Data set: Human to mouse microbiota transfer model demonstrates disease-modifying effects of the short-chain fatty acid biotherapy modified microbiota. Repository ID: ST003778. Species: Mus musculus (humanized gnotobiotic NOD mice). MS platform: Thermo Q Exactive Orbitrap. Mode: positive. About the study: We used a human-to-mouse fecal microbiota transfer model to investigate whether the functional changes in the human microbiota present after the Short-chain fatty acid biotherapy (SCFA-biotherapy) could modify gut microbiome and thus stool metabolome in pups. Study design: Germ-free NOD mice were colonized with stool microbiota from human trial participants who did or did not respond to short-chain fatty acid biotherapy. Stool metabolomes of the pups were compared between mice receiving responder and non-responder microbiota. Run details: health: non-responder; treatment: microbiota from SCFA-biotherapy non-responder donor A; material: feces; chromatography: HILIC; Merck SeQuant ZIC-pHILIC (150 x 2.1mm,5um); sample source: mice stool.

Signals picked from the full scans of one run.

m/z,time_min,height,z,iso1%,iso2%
222.1088,17.29,3.9e6,1,10,-
453.2064,17.29,2.1e6,-,-,-
544.3103,17.29,1.8e6,-,-,-
344.1564,17.30,2.8e6,-,-,-
352.1144,17.34,2.3e6,1,38,-
176.1286,17.35,1.1e6,-,-,-
365.1673,17.37,2.8e6,1,10,-
326.1443,17.37,1.4e6,-,-,-
425.2142,17.38,1.6e6,-,-,-
347.1221,17.41,3.8e6,-,-,-
277.1516,17.41,3.5e6,1,9,-
277.1762,17.41,3.0e6,-,-,-
198.1131,17.41,1.7e6,-,-,-
846.3086,17.43,2.5e6,-,-,-
422.1702,17.43,2.5e6,1,19,-
313.1393,17.43,1.1e6,-,-,-
463.2038,17.44,2.5e6,-,-,-
978.3513,17.44,1.4e6,-,-,-
400.2076,17.46,3.0e6,1,24,-
255.1706,17.47,3.1e6,-,-,-
327.1547,17.47,1.4e6,-,-,-
162.0764,17.50,2.8e6,-,-,-
178.1078,17.50,1.9e6,-,-,-
386.1913,17.50,1.2e6,-,-,-
405.2192,17.50,1.2e6,-,-,-
160.0972,17.52,3.6e6,-,-,-
346.1765,17.54,3.6e6,-,-,-
383.1237,17.54,3.4e6,1,18,-
331.1477,17.54,1.5e6,-,-,-
160.0760,17.54,1.5e6,1,15,-
200.0559,17.54,1.0e6,-,-,-
299.1723,17.55,2.4e6,1,15,-
1008.3620,17.57,1.4e6,1,46,-
660.2458,17.58,1.6e6,2,65,-
302.1545,17.60,1.5e6,-,-,-
390.1999,17.66,2.4e6,-,-,-
243.0746,17.67,2.6e6,-,-,-
224.1133,17.69,3.4e6,-,-,-
130.0865,17.70,1.0e6,-,-,-
227.1008,17.72,1.9e6,-,-,-
741.2726,17.72,1.3e6,2,71,-
342.1392,17.75,1.3e6,-,-,-
293.1860,17.75,1.0e6,-,-,-
756.2763,17.81,1.1e6,-,-,-
456.2205,17.84,5.0e6,-,-,-
391.1831,17.84,2.5e6,-,-,-
335.1593,17.84,2.1e6,-,-,-
359.2174,17.84,1.8e6,-,-,-
388.1834,17.84,1.1e6,-,-,-
262.1403,17.86,1.9e6,-,-,-
379.1829,17.86,1.6e6,-,-,-
307.1620,17.86,1.3e6,-,-,-
237.1602,17.86,1.1e6,-,-,-
228.6141,17.87,1.7e6,-,-,-
138.1029,17.87,1.1e6,-,-,-
457.2243,17.89,1.3e6,1,35,-
288.1442,17.89,1.3e6,-,-,-
265.1915,17.91,1.0e6,-,-,-
381.1076,17.92,1.6e6,-,-,-
249.1449,17.92,1.4e6,-,-,-
148.1092,17.94,1.7e6,-,-,-
416.2021,17.94,1.5e6,-,-,-
295.1504,17.94,1.3e6,-,-,-
148.1236,18.02,5.0e6,-,-,-
349.1756,18.02,1.7e6,-,-,-
200.1287,18.02,1.3e6,-,-,-
351.1763,18.03,5.3e6,1,19,-
148.1459,18.03,5.2e6,-,-,-
254.1502,18.03,4.5e6,1,18,-
290.1464,18.03,3.3e6,-,-,-
348.1927,18.05,2.4e6,1,29,-
147.1130,18.05,1.3e6,-,-,-
302.1353,18.05,1.2e6,-,-,-
295.2018,18.06,2.5e6,-,-,-
381.1869,18.06,1.4e6,-,-,-
310.0756,18.06,1.2e6,-,-,-
148.1438,18.08,3.3e6,-,-,-
150.1376,18.08,2.4e6,-,-,-
276.1960,18.08,1.7e6,-,-,-
295.1848,18.09,1.8e6,-,-,-
324.6793,18.09,1.8e6,-,-,-
376.1836,18.09,1.0e6,-,-,-
116.0820,18.11,4.5e6,-,-,-
148.0851,18.11,1.5e6,-,-,-
481.2147,18.12,5.3e6,1,23,-
149.1309,18.14,3.4e6,-,-,-
190.1078,18.14,2.0e6,-,-,-
396.1870,18.14,1.2e6,-,-,-
164.0920,18.16,1.2e6,-,-,-
232.1658,18.16,1.2e6,-,-,-
263.1606,18.17,3.2e6,-,-,-
470.3709,18.17,2.4e6,-,-,-
208.6532,18.17,1.2e6,-,-,-
323.1602,18.23,2.6e6,-,-,-
148.1529,18.23,2.3e6,-,-,-
246.2081,18.25,1.1e6,-,-,-
290.1722,18.27,3.2e6,-,-,-
148.1238,18.27,2.5e6,-,-,-
323.1969,18.28,2.7e6,-,-,-
383.1235,18.28,1.8e6,1,26,-
172.0971,18.28,1.1e6,-,-,-
144.9825,18.30,1.0e6,-,-,-
425.2141,18.36,1.3e6,1,36,-
229.1551,18.39,1.2e6,-,-,-
306.1343,18.41,2.0e6,-,-,-
152.1074,18.41,1.2e6,-,-,-
246.1340,18.41,1.0e6,-,-,-
238.1554,18.42,3.0e6,-,-,-
234.1130,18.42,1.3e6,-,-,-
307.6634,18.44,1.3e6,-,-,-
372.1920,18.45,1.3e6,-,-,-
433.2035,18.47,1.1e6,-,-,-
245.1559,18.52,4.0e6,2,26,-
308.1496,18.52,1.7e6,-,-,-
393.2023,18.53,1.4e6,-,-,-
280.1764,18.55,1.3e6,-,-,-
211.1447,18.56,1.6e6,-,-,-
330.1818,18.61,3.5e6,1,26,-
251.1762,18.63,1.2e6,-,-,-
395.2017,18.63,1.2e6,-,-,-
248.1695,18.67,1.2e6,-,-,-
154.0866,18.69,1.0e6,-,-,-
369.1297,18.74,1.9e6,-,-,-
106.0864,18.75,2.6e6,-,-,-
279.1708,18.78,1.9e6,-,-,-
159.1496,18.80,5.4e6,1,11,-
160.1449,18.80,1.4e6,-,-,-
199.1196,18.80,1.4e6,-,-,-
118.0864,18.81,1.8e6,-,-,-
143.1182,18.88,2.2e6,-,-,-
116.0708,18.91,2.5e6,-,-,-
292.2023,18.92,1.1e6,1,30,-
241.1552,18.94,4.9e6,1,15,-
293.1712,18.94,4.8e6,-,-,-
266.1867,18.94,4.6e6,-,-,-
279.1340,19.00,1.2e6,-,-,-
126.0916,19.00,1.1e6,-,-,-
309.1449,19.03,2.8e6,1,27,-
329.2058,19.03,1.1e6,-,-,-
213.0994,19.05,3.1e6,-,-,-
281.1864,19.09,3.4e6,-,-,-
193.1342,19.09,2.1e6,1,18,-
137.1076,19.09,1.7e6,-,-,-
118.1228,19.14,1.0e6,-,-,-
217.1915,19.17,1.1e6,-,-,-
311.1970,19.19,2.2e6,-,-,-
383.1239,19.19,1.0e6,1,23,-
234.1341,19.26,3.2e6,-,-,-
334.1769,19.26,2.0e6,-,-,-
377.1731,19.26,1.3e6,-,-,-
231.1819,19.26,1.2e6,-,-,-
345.2023,19.28,3.0e6,-,-,-
434.2288,19.28,1.5e6,1,39,-
157.1340,19.30,1.2e6,-,-,-
270.1817,19.31,1.8e6,-,-,-
206.1523,19.31,1.8e6,2,22,-
223.1447,19.33,2.0e6,-,-,-
448.2087,19.33,1.0e6,-,-,-
296.1344,19.34,1.5e6,-,-,-
328.1662,19.36,1.1e6,-,-,-
351.1557,19.39,1.1e6,-,-,-
205.1552,19.39,1.0e6,-,-,-
250.1654,19.42,3.0e6,-,-,-
452.2003,19.42,1.2e6,-,-,-
454.3475,19.44,4.5e6,-,-,-
388.2077,19.44,1.7e6,-,-,-
306.1548,19.44,1.4e6,-,-,-
253.1748,19.44,1.2e6,-,-,-
270.6430,19.47,1.1e6,2,30,-
161.1289,19.49,3.1e6,-,-,-
167.1183,19.52,2.5e6,-,-,-
296.1972,19.55,1.9e6,-,-,-
354.1551,19.56,1.6e6,-,-,-
234.0776,19.58,3.1e6,-,-,-
359.1963,19.58,1.3e6,-,-,-
398.2031,19.63,2.7e6,1,25,-
236.1500,19.63,1.2e6,-,-,-
265.1551,19.67,1.5e6,-,-,-
316.1747,19.69,4.2e6,-,-,-
345.1815,19.69,1.7e6,-,-,-
228.1800,19.69,1.4e6,-,-,-
148.0971,19.71,3.2e6,-,-,-
254.1869,19.71,1.2e6,-,-,-
418.1986,19.71,1.0e6,-,-,-
280.1398,19.75,1.8e6,-,-,-
339.1549,19.75,1.8e6,-,-,-
309.1812,19.75,1.6e6,-,-,-
234.1097,19.79,2.6e6,-,-,-
237.1242,19.79,1.4e6,-,-,-
268.1751,19.79,1.2e6,-,-,-
273.1567,19.80,1.8e6,-,-,-
424.2080,19.80,1.4e6,-,-,-
213.1352,19.83,1.7e6,-,-,-
338.2078,19.83,1.7e6,1,20,-
351.2509,19.83,1.2e6,-,-,-
409.1970,19.85,4.0e6,1,29,-
274.1406,19.85,2.0e6,1,15,-
196.1169,19.88,1.0e6,-,-,-
428.2149,19.90,2.7e6,1,30,-
387.2494,19.90,1.2e6,-,-,-
